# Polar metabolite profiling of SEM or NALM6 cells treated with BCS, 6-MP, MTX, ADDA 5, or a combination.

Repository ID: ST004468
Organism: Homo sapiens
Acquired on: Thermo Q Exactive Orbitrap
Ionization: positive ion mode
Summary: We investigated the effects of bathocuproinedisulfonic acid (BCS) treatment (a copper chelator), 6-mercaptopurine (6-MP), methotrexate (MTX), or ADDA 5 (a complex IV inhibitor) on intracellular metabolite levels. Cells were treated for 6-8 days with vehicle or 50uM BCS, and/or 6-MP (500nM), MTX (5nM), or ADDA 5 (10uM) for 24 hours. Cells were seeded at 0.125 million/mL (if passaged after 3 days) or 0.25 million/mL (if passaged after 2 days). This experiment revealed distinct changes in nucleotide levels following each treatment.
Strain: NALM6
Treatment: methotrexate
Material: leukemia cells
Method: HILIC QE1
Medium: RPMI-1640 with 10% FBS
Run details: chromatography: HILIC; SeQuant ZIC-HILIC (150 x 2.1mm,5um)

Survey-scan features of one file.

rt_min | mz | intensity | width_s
6.76 | 149.034 | 4.1e5 | 16
6.76 | 358.367 | 3.4e5 | 74
6.76 | 203.056 | 3.2e5 | 22
6.76 | 810.131 | 3.0e5 | 18
6.76 | 242.065 | 2.5e5 | 61
6.76 | 163.097 | 2.5e5 | 34
6.76 | 124.096 | 2.5e5 | 24
6.76 | 349.087 | 2.3e5 | 30
6.76 | 203.058 | 2.2e5 | 18
6.76 | 119.089 | 2.2e5 | 42
6.76 | 219.061 | 2.1e5 | 22
6.76 | 426.096 | 1.9e5 | 27
6.76 | 186.052 | 1.8e5 | 19
6.76 | 428.384 | 1.7e5 | 51
6.76 | 228.232 | 1.4e5 | 24
6.76 | 410.373 | 1.3e5 | 53
6.76 | 119.081 | 1.3e5 | 16
6.76 | 220.100 | 1.3e5 | 14
6.76 | 385.070 | 1.1e5 | 19
6.76 | 164.082 | 1.1e5 | 19
6.76 | 102.091 | 1.1e5 | 21
6.76 | 152.016 | 9.6e4 | 42
6.79 | 144.065 | 6.1e5 | 66
6.79 | 252.107 | 4.6e5 | 62
6.79 | 788.614 | 3.5e5 | 61
6.79 | 139.074 | 3.0e5 | 32
6.79 | 160.060 | 2.9e5 | 32
6.79 | 109.039 | 2.7e5 | 22
6.79 | 216.050 | 2.6e5 | 19
6.79 | 124.099 | 2.1e5 | 30
6.79 | 375.103 | 1.6e5 | 24
6.79 | 267.083 | 1.5e5 | 74
6.79 | 340.113 | 1.2e5 | 26
6.79 | 248.095 | 1.2e5 | 8
6.79 | 307.113 | 1.1e5 | 14
6.79 | 324.092 | 1.1e5 | 30
6.82 | 266.087 | 6.3e5 | 34
6.82 | 358.124 | 5.5e5 | 34
6.82 | 269.039 | 3.7e5 | 16
6.82 | 138.055 | 3.4e5 | 95
